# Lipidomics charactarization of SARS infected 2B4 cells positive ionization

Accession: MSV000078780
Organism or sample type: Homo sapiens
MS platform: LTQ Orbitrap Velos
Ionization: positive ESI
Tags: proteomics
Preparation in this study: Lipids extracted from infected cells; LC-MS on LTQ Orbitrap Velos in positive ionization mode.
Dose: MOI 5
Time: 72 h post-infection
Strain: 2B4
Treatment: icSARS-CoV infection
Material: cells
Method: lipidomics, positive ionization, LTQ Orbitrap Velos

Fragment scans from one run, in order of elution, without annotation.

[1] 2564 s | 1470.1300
734.6332 [0.53]
735.6284 [1.00]
736.6389 [0.55]
748.6816 [0.07]
749.7206 [0.14]
750.7061 [0.10]
917.7905 [0.03]
918.7800 [0.06]
919.7804 [0.04]
1411.1090 [0.07]

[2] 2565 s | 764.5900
124.9997 [0.02]
184.0732 [1.00]
185.0769 [0.41]
186.0776 [0.44]
187.0809 [0.10]

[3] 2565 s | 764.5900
184.0397 [1.00]
185.0303 [0.46]
186.0268 [0.44]
187.0219 [0.09]
623.5976 [0.04]
705.5712 [0.05]

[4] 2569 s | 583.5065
145.1074 [0.03]
185.1072 [0.04]
187.1545 [0.04]
203.1360 [0.07]
261.1956 [0.06]
267.2256 [0.07]
269.1879 [0.20]
271.1842 [0.05]
277.2301 [0.06]
279.2560 [1.00]
285.1848 [0.15]
287.2217 [0.04]
425.5078 [0.04]
491.5390 [0.16]
509.5176 [0.08]
527.3917 [0.30]
547.6220 [0.05]
565.5341 [0.28]

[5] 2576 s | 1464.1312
703.7393 [0.06]
704.6158 [0.92]
718.6115 [0.15]
730.6699 [0.07]
734.6817 [0.06]
760.6507 [1.00]
761.6578 [0.06]
774.6394 [0.15]
845.7550 [0.02]
884.5809 [0.02]
885.6991 [0.02]
886.7904 [0.02]
887.7037 [0.06]
943.7175 [0.16]
944.7369 [0.09]
1405.2269 [0.05]

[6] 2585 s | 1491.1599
704.7356 [0.04]
705.6913 [0.06]
713.8001 [0.04]
730.6583 [0.29]
731.6810 [0.72]
732.6086 [0.02]
744.6206 [0.03]
745.7405 [0.07]
760.6527 [1.00]
761.6327 [0.36]
774.6946 [0.07]
775.7933 [0.04]
786.7584 [0.06]
787.7673 [0.04]
914.6936 [0.02]
943.7314 [0.84]
944.7943 [0.03]
1432.3024 [0.04]

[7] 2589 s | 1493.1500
367.2123 [0.10]
706.7117 [0.09]
731.7053 [0.11]
732.6889 [0.68]
733.7137 [0.60]
747.7412 [0.13]
758.7468 [0.20]
759.7597 [0.17]
760.7101 [0.85]
761.7388 [1.00]
762.7560 [0.16]
775.6102 [0.11]
776.7173 [0.12]
786.8542 [0.10]
943.7482 [0.19]
944.8549 [0.18]
945.7312 [0.16]
1434.0997 [0.09]

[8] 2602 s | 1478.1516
692.6399 [0.06]
716.6738 [0.03]
717.7336 [0.06]
718.6373 [1.00]
732.7255 [0.13]
734.6743 [0.10]
744.6666 [0.14]
748.7142 [0.02]
760.6548 [0.70]
761.5845 [0.06]
762.8248 [0.02]
774.7216 [0.13]
786.7699 [0.06]
901.7881 [0.04]
943.7605 [0.11]
1419.2816 [0.07]

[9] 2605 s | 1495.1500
734.6234 [0.84]
735.6184 [0.80]
736.2595 [0.03]
748.7319 [0.13]
749.6556 [0.12]
760.6597 [0.94]
761.6508 [1.00]
762.7451 [0.02]
774.6758 [0.11]
775.6774 [0.15]
917.6997 [0.04]
918.7355 [0.06]
943.8011 [0.03]
944.7101 [0.07]
1436.2192 [0.11]

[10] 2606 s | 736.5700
184.0731 [1.00]
185.0768 [0.26]
186.0775 [0.11]

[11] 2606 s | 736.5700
184.0134 [1.00]
185.0005 [0.31]
186.0190 [0.12]

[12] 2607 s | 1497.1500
734.6278 [0.34]
735.6393 [0.82]
736.6423 [0.82]
737.6531 [0.32]
748.7450 [0.05]
749.6544 [0.12]
750.6671 [0.10]
760.6664 [0.34]
761.6710 [1.00]
762.6547 [0.90]
763.6701 [0.42]
774.7914 [0.05]
775.6703 [0.13]
776.6781 [0.16]
777.6458 [0.06]
919.8052 [0.07]
945.8289 [0.06]
1438.2090 [0.13]

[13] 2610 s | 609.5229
199.1617 [0.04]
213.1547 [0.04]
261.3117 [0.03]
267.2415 [0.04]
269.3109 [0.04]
277.2921 [0.04]
279.2611 [1.00]
285.2473 [0.05]
287.3127 [0.03]
305.2705 [0.15]
311.2029 [0.06]
355.1052 [0.27]
517.5831 [0.06]
535.4838 [0.05]
553.4826 [0.13]
573.6270 [0.03]
591.6024 [0.28]
592.5291 [0.05]

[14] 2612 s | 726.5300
337.2588 [0.08]
361.2844 [0.09]
362.2773 [0.17]
363.2856 [0.13]
364.2610 [0.38]
365.2580 [0.56]
366.2561 [0.30]
390.2747 [0.30]
546.5518 [0.04]
585.5760 [1.00]
708.5769 [0.22]

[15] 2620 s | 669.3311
277.2665 [0.10]
295.2577 [1.00]
339.9815 [0.33]
613.4624 [0.05]
652.2647 [0.97]

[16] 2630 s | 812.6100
184.0330 [1.00]
185.0297 [0.14]
186.0091 [0.03]
627.5964 [0.19]
752.6293 [0.02]

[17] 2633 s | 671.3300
277.3397 [0.06]
295.3014 [0.57]
296.3125 [0.27]
297.3512 [0.21]
340.1165 [0.09]
341.1021 [0.06]
342.0474 [0.15]
638.2465 [0.02]
653.4746 [0.10]
654.3551 [1.00]
660.1733 [0.02]

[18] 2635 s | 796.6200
184.0227 [1.00]
185.0128 [0.13]
186.0284 [0.02]
654.6777 [0.03]
655.6160 [0.18]
737.5823 [0.03]

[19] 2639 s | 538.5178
149.0448 [0.21]
167.0541 [0.08]
264.2686 [0.49]
266.2836 [0.08]
272.2584 [0.13]
281.0501 [0.13]
282.0521 [0.07]
282.2810 [0.08]
283.0478 [0.17]
284.2947 [0.14]
299.0623 [0.23]
300.0621 [0.13]
301.0591 [0.31]
346.9738 [0.12]
361.0263 [0.08]
417.0345 [0.19]
520.5081 [0.09]
538.5193 [1.00]

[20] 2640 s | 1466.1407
705.6948 [0.05]
706.6377 [1.00]
707.2666 [0.04]
720.7455 [0.11]
732.6669 [0.18]
734.6545 [0.15]
760.6810 [0.77]
761.6825 [0.06]
762.7488 [0.03]
774.7073 [0.16]
889.7728 [0.03]
943.7416 [0.11]
1407.2959 [0.06]

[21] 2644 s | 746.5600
184.0154 [1.00]
184.9686 [0.09]
577.6330 [0.09]
605.5687 [0.15]
703.5281 [0.26]

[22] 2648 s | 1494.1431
732.6298 [0.05]
733.6550 [0.08]
734.6306 [0.99]
748.7186 [0.11]
760.6384 [1.00]
761.6562 [0.08]
762.6609 [0.03]
774.6738 [0.16]
917.7529 [0.04]
943.7041 [0.05]
1435.2498 [0.06]

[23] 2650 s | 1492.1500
706.6099 [0.19]
720.6835 [0.02]
731.8281 [0.04]
732.6176 [1.00]
733.2333 [0.05]
734.5901 [0.07]
746.6464 [0.12]
758.6568 [0.08]
760.6578 [0.88]
761.6532 [0.04]
762.6218 [0.02]
774.6921 [0.15]
786.6733 [0.20]
800.7805 [0.03]
915.6818 [0.05]
943.7233 [0.09]
969.7571 [0.02]
1433.2709 [0.08]

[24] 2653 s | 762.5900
184.0787 [1.00]
185.0720 [0.30]
186.0536 [0.11]
378.3046 [0.06]
385.3723 [0.03]

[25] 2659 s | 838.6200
184.0343 [1.00]
185.0409 [0.21]
186.0526 [0.04]
653.6393 [0.21]

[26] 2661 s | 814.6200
120.9660 [0.03]
124.9996 [0.02]
164.0080 [0.03]
184.0731 [1.00]
185.0768 [0.21]
186.0775 [0.09]
651.5319 [0.03]
673.5149 [0.11]

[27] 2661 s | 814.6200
184.0377 [1.00]
185.0409 [0.21]
186.0321 [0.07]
629.6296 [0.23]
673.6026 [0.48]
691.6288 [0.04]
755.5925 [0.12]
771.5836 [0.50]
772.6647 [0.02]

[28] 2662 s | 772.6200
184.0383 [1.00]
185.0271 [0.17]
186.0048 [0.04]
631.5435 [0.03]
713.6017 [0.03]
729.5457 [0.18]

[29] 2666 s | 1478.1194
692.6211 [0.06]
706.6692 [0.03]
716.7115 [0.04]
717.6467 [0.06]
718.6064 [1.00]
719.6486 [0.03]
730.7103 [0.02]
732.6034 [0.12]
734.6715 [0.05]
744.5973 [0.12]
746.6375 [0.02]
760.6406 [0.58]
761.7282 [0.04]
762.6184 [0.05]
774.6538 [0.17]
786.6019 [0.05]
943.7836 [0.10]
1419.3145 [0.07]

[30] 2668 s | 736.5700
184.0731 [1.00]
185.0768 [0.26]
186.0774 [0.11]

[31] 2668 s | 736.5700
184.0084 [1.00]
184.9941 [0.29]
186.0062 [0.12]

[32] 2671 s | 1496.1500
734.6267 [0.61]
735.6476 [1.00]
736.6360 [0.53]
748.6816 [0.12]
749.7332 [0.16]
750.7709 [0.10]
760.6656 [0.59]
761.6627 [0.94]
762.6539 [0.62]
763.6685 [0.07]
774.7014 [0.10]
775.7455 [0.12]
776.7968 [0.10]
918.8317 [0.07]
919.7623 [0.05]
944.7327 [0.07]
945.7769 [0.06]
1437.3198 [0.11]

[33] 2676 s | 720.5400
184.0449 [0.16]
185.0264 [0.02]
577.5909 [0.09]
578.6245 [0.14]
579.5789 [1.00]
580.2646 [0.04]

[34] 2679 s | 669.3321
277.2790 [0.11]
295.2726 [1.00]
339.9901 [0.34]
651.0992 [0.03]
652.2980 [0.95]

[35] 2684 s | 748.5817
184.0265 [1.00]
364.2646 [0.54]
385.2884 [0.23]
390.2857 [0.03]
607.5851 [0.06]
730.5953 [0.09]

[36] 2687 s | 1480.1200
693.6522 [0.10]
694.9442 [0.10]
706.6046 [0.28]
718.6339 [0.48]
719.6573 [0.85]
720.6193 [1.00]
732.6271 [0.60]
733.7320 [0.13]
734.7372 [0.47]
746.6589 [0.26]
748.6774 [0.36]
760.6797 [0.77]
761.6968 [0.76]
762.7488 [0.58]
774.7386 [0.24]
775.7197 [0.14]
787.6605 [0.12]
1421.2379 [0.19]

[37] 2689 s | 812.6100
184.0352 [1.00]
184.9922 [0.10]
627.6000 [0.10]

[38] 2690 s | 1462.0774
577.6299 [0.27]
603.6115 [0.43]
692.6450 [0.73]
693.6362 [0.20]
704.6570 [0.26]
705.6548 [0.12]
716.7129 [0.11]
718.6599 [0.68]
730.6447 [0.32]
732.6738 [0.33]
744.7124 [0.47]
746.6603 [0.24]
756.6347 [0.24]
758.7089 [0.13]
770.7667 [1.00]
786.6724 [0.11]
884.6558 [0.39]
885.6390 [0.40]

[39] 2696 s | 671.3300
270.3130 [0.02]
277.2855 [0.09]
279.3374 [0.02]
295.2751 [0.57]
296.3702 [0.26]
340.0571 [0.08]
341.1043 [0.03]
341.9974 [0.09]
600.8275 [0.05]
614.6953 [0.02]
615.6098 [0.07]
652.3919 [0.02]
653.7180 [0.22]
654.4014 [1.00]
662.8199 [0.03]

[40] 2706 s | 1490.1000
704.6609 [0.33]
706.6776 [0.15]
720.6838 [0.16]
730.7100 [0.77]
732.6766 [0.60]
734.8264 [0.18]
744.8466 [0.29]
756.7747 [0.17]
758.7127 [0.53]
760.7518 [1.00]
772.6356 [0.17]
774.7733 [0.26]
784.7548 [0.16]
786.6733 [0.87]
943.6685 [0.14]
969.8668 [0.27]
970.6697 [0.27]
1431.2992 [0.15]

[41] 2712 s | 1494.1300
707.6406 [0.03]
732.6904 [0.07]
733.6912 [0.12]
734.6401 [0.95]
735.5889 [0.02]
748.6722 [0.13]
760.6587 [1.00]
761.7172 [0.15]
762.6702 [0.08]
774.7364 [0.16]
787.7662 [0.03]
917.7489 [0.07]
943.8640 [0.07]
944.7510 [0.02]
1435.2085 [0.09]

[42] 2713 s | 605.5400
135.0734 [0.09]
149.0662 [0.08]
151.0879 [0.05]
163.0959 [0.04]
165.1097 [0.05]
247.2174 [0.20]
248.2286 [0.16]
249.2169 [0.04]
265.2439 [1.00]
266.2252 [0.81]
267.2225 [0.22]
321.2742 [0.16]
322.2821 [0.18]
323.2867 [0.07]
530.5375 [0.19]
531.5378 [0.13]
548.5440 [0.06]
549.4345 [0.08]

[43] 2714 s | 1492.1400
706.6315 [0.16]
718.6942 [0.02]
720.7726 [0.02]
732.6517 [1.00]
733.8199 [0.02]
734.6808 [0.05]
744.7363 [0.03]
746.7012 [0.13]
758.6500 [0.06]
759.9672 [0.03]
760.6725 [0.81]
761.7699 [0.03]
774.7526 [0.13]
786.7266 [0.19]
800.8076 [0.03]
915.8074 [0.05]
943.7871 [0.07]
1433.2408 [0.07]

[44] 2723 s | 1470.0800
551.5690 [0.07]
706.5442 [0.19]
707.6667 [0.19]
709.8117 [0.12]
710.8436 [0.08]
722.7811 [0.07]
733.9210 [0.06]
734.7174 [0.30]
735.6407 [1.00]
736.5886 [0.79]
749.8557 [0.13]
760.7209 [0.07]
761.8114 [0.09]
762.5682 [0.36]
821.9550 [0.16]
858.8800 [0.10]
948.8302 [0.05]
1410.0909 [0.07]

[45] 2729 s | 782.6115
184.0211 [1.00]
184.8284 [0.02]
496.3557 [0.02]
599.5408 [0.17]
627.5929 [0.03]
641.5938 [0.08]
722.7738 [0.02]
723.5453 [0.77]
724.2000 [0.04]

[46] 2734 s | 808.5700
184.0393 [1.00]
185.0445 [0.03]
625.5975 [0.19]
652.6348 [0.03]
653.6140 [0.07]
748.6177 [0.02]
749.5731 [0.91]
750.3750 [0.03]

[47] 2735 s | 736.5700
124.9995 [0.02]
184.0731 [1.00]
185.0768 [0.26]
186.0775 [0.12]

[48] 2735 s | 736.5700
184.0309 [1.00]
184.9971 [0.30]
186.0185 [0.13]
378.3383 [0.05]
693.5955 [0.03]
718.6368 [0.03]

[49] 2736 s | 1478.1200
692.6675 [0.07]
716.6605 [0.05]
717.6837 [0.04]
718.6592 [1.00]
719.8088 [0.03]
732.6711 [0.21]
733.7646 [0.03]
734.7416 [0.11]
744.6520 [0.17]
746.7529 [0.03]
760.6611 [0.88]
761.7661 [0.06]
762.8464 [0.04]
774.6433 [0.13]
786.7415 [0.12]
901.7772 [0.04]
943.7296 [0.07]
1419.2811 [0.08]

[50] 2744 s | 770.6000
184.0407 [0.14]
627.6233 [0.07]
628.6415 [0.13]
629.5930 [1.00]
630.3942 [0.04]

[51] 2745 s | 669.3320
277.2752 [0.11]
283.2569 [0.05]
295.2645 [0.98]
311.3567 [0.04]
340.0002 [0.27]
557.4308 [0.05]
612.7381 [0.04]
613.5236 [0.56]
650.8108 [0.07]
652.2467 [1.00]

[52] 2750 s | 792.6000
184.0112 [0.38]
607.6108 [0.05]
650.6418 [0.15]
651.5784 [1.00]
652.3493 [0.04]
733.5617 [0.04]
748.5540 [0.13]
749.5590 [0.06]

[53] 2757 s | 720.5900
184.0401 [1.00]
185.0161 [0.12]
186.0337 [0.04]
280.2723 [0.04]
577.5786 [0.05]
578.5872 [0.06]
579.5747 [0.45]

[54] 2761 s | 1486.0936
692.7047 [0.05]
706.7931 [0.05]
716.7143 [0.11]
718.6604 [0.48]
720.8158 [0.06]
732.7043 [0.08]
740.6678 [0.03]
742.6851 [0.46]
744.7930 [0.22]
767.7059 [0.06]
768.7113 [1.00]
782.7344 [0.10]
794.7133 [0.09]
796.6477 [0.08]
853.9275 [0.05]
950.6780 [0.04]
951.8174 [0.15]
1486.1057 [0.03]

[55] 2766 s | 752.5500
359.2750 [0.02]
360.2769 [0.04]
361.2918 [0.04]
363.2990 [0.25]
364.2764 [0.23]
365.2858 [0.10]
366.2777 [0.04]
387.3199 [0.02]
388.3167 [0.05]
389.3391 [0.10]
390.3019 [0.83]
391.2927 [0.05]
392.3032 [0.13]
393.3067 [0.13]
394.3047 [0.08]
611.6050 [1.00]
733.6372 [0.02]
734.6183 [0.21]

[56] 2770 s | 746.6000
184.0547 [1.00]
185.0423 [0.18]
186.0694 [0.06]
505.4234 [0.03]
506.4158 [0.02]
603.6156 [0.02]
604.6689 [0.03]
605.6267 [0.24]
703.6213 [0.02]

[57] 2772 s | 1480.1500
706.6855 [0.12]
718.6407 [0.56]
719.6281 [1.00]
720.7018 [0.63]
732.6775 [0.12]
733.6821 [0.13]
734.6350 [0.23]
735.6721 [0.15]
744.6771 [0.11]
745.6537 [0.19]
746.6233 [0.27]
760.6469 [0.54]
761.6652 [0.88]
762.6429 [0.56]
774.6843 [0.26]
775.7629 [0.11]
776.8004 [0.09]
1421.2421 [0.16]

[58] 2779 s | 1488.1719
718.6597 [0.09]
744.6604 [1.00]
758.6549 [0.13]
770.6874 [0.11]
927.8225 [0.06]
1429.2235 [0.04]

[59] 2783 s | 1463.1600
718.6431 [0.81]
719.6503 [0.77]
732.6534 [0.09]
733.7571 [0.10]
744.6652 [1.00]
745.6570 [0.97]
746.2742 [0.04]
758.6674 [0.10]
759.7555 [0.13]
804.8182 [0.03]
901.7705 [0.04]
902.7511 [0.06]
927.7429 [0.08]
928.7283 [0.09]
1404.2385 [0.10]

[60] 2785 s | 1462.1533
718.6427 [0.92]
732.7472 [0.12]
744.6559 [1.00]
758.6657 [0.12]
901.7799 [0.07]
927.7271 [0.08]
1403.2329 [0.05]

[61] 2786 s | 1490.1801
718.6530 [0.06]
719.7144 [0.08]
720.7141 [0.05]
744.7009 [0.83]
745.7023 [0.91]
746.6758 [1.00]
758.6682 [0.13]
759.7339 [0.12]
760.7037 [0.15]
770.8017 [0.05]
771.7038 [0.10]
772.7770 [0.05]
927.8519 [0.07]
928.7761 [0.06]
929.7891 [0.06]
1431.2916 [0.11]

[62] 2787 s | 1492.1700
718.6536 [0.80]
732.6411 [0.24]
744.6714 [0.34]
745.6664 [0.21]
746.6970 [0.27]
747.7364 [0.22]
748.6625 [0.39]
758.7224 [0.08]
760.6990 [0.16]
761.8420 [0.03]
762.7358 [0.05]
774.6718 [1.00]
786.7959 [0.03]
788.7040 [0.14]
901.8651 [0.02]
931.8557 [0.04]
957.9189 [0.03]
1433.2653 [0.09]

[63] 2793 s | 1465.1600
718.6213 [0.45]
719.6370 [0.66]
720.6494 [0.43]
721.6624 [0.20]
732.7190 [0.11]
733.6660 [0.11]
744.6624 [0.18]
745.7409 [0.40]
746.6806 [1.00]
747.6620 [0.80]
759.7335 [0.09]
760.6973 [0.12]
761.7261 [0.08]
901.8141 [0.07]
902.8252 [0.09]
929.7609 [0.06]
930.7921 [0.06]
1406.1156 [0.12]

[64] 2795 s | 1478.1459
718.6412 [1.00]
719.6472 [0.03]
732.7348 [0.15]
733.8649 [0.05]
734.6534 [0.21]
744.7214 [0.17]
745.7607 [0.03]
746.7173 [0.05]
748.7173 [0.04]
758.6520 [0.06]
760.0027 [0.04]
760.6808 [0.95]
774.6975 [0.12]
901.8367 [0.06]
917.7329 [0.03]
943.7699 [0.07]
1419.2188 [0.07]

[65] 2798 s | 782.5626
184.0628 [0.50]
599.5674 [0.14]
627.6041 [1.00]
641.6209 [0.09]
722.6518 [0.02]
723.5397 [0.78]
724.2087 [0.04]

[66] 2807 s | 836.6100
184.0186 [1.00]
184.9416 [0.03]
524.4240 [0.03]
651.5895 [1.00]
652.7233 [0.04]
653.7561 [0.03]
719.6074 [0.03]
776.6357 [0.17]
777.5927 [0.08]

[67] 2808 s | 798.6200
184.0505 [1.00]
185.0378 [0.25]
186.0436 [0.05]
459.3123 [0.03]
614.5994 [0.04]
615.5908 [0.03]
657.6817 [0.04]
738.6276 [0.18]
739.5895 [0.22]
755.6196 [0.03]

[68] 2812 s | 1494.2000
718.7130 [0.09]
719.6492 [0.13]
720.6809 [0.15]
734.6642 [0.12]
745.6680 [0.08]
746.6812 [0.81]
747.6790 [1.00]
748.6731 [0.77]
749.6829 [0.12]
760.6790 [0.25]
761.7120 [0.17]
762.7662 [0.11]
774.6786 [0.18]
775.6469 [0.17]
776.6754 [0.11]
930.7819 [0.10]
931.8025 [0.08]
1435.2943 [0.10]

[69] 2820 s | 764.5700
91.0542 [0.05]
93.0699 [0.05]
95.0854 [0.05]
102.1274 [0.08]
105.0697 [0.04]
119.0856 [0.04]
121.1010 [0.02]
125.0000 [0.03]
131.0850 [0.03]
133.1008 [0.03]
147.1162 [0.02]
184.0730 [1.00]
185.0766 [0.24]
186.0775 [0.24]
187.0817 [0.05]
280.2994 [0.09]
378.2744 [0.05]
387.2889 [0.13]

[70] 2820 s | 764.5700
184.0090 [0.28]
184.9978 [0.10]
186.0120 [0.08]
280.2813 [0.02]
378.2738 [1.00]
387.2828 [0.48]
392.2965 [0.04]
404.2924 [0.08]
406.3200 [0.07]
579.5654 [0.03]
623.5641 [0.27]
746.5952 [0.19]

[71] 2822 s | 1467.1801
718.7013 [0.08]
719.6625 [0.20]
720.6705 [0.74]
721.6469 [0.70]
722.7128 [0.06]
734.6556 [0.14]
735.6654 [0.12]
746.6620 [0.73]
747.6849 [1.00]
748.6641 [0.33]
749.6697 [0.17]
760.7651 [0.11]
761.7170 [0.14]
903.8792 [0.07]
904.8159 [0.07]
929.7246 [0.06]
930.8092 [0.07]
1408.2811 [0.12]

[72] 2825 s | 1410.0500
650.4950 [0.19]
664.7550 [0.06]
690.8320 [0.11]
692.7195 [1.00]
704.6700 [0.10]
718.6399 [0.66]
720.0427 [0.19]
720.6915 [0.40]
732.8635 [0.28]
748.8142 [0.08]
774.7231 [0.05]
903.8630 [0.07]
930.1899 [0.11]

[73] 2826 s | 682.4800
99.8843 [0.05]
109.0372 [0.05]
121.8442 [0.05]
145.0549 [0.05]
146.9820 [0.15]
210.9392 [0.05]
252.2656 [0.12]
264.2682 [1.00]
292.9288 [0.05]
331.2291 [0.06]
395.0516 [0.06]
440.1268 [0.06]
455.9742 [0.06]
470.3267 [0.06]

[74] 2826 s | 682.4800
311.3725 [0.05]
345.4168 [0.06]
444.4104 [0.03]
490.5981 [0.05]
497.5089 [0.02]
502.5341 [1.00]
503.3318 [0.03]
520.5780 [0.33]
535.5883 [0.03]
536.5910 [0.34]
558.6017 [0.25]
626.5468 [0.06]
664.8495 [0.12]
665.5763 [0.31]
673.7621 [0.14]
682.4747 [0.11]
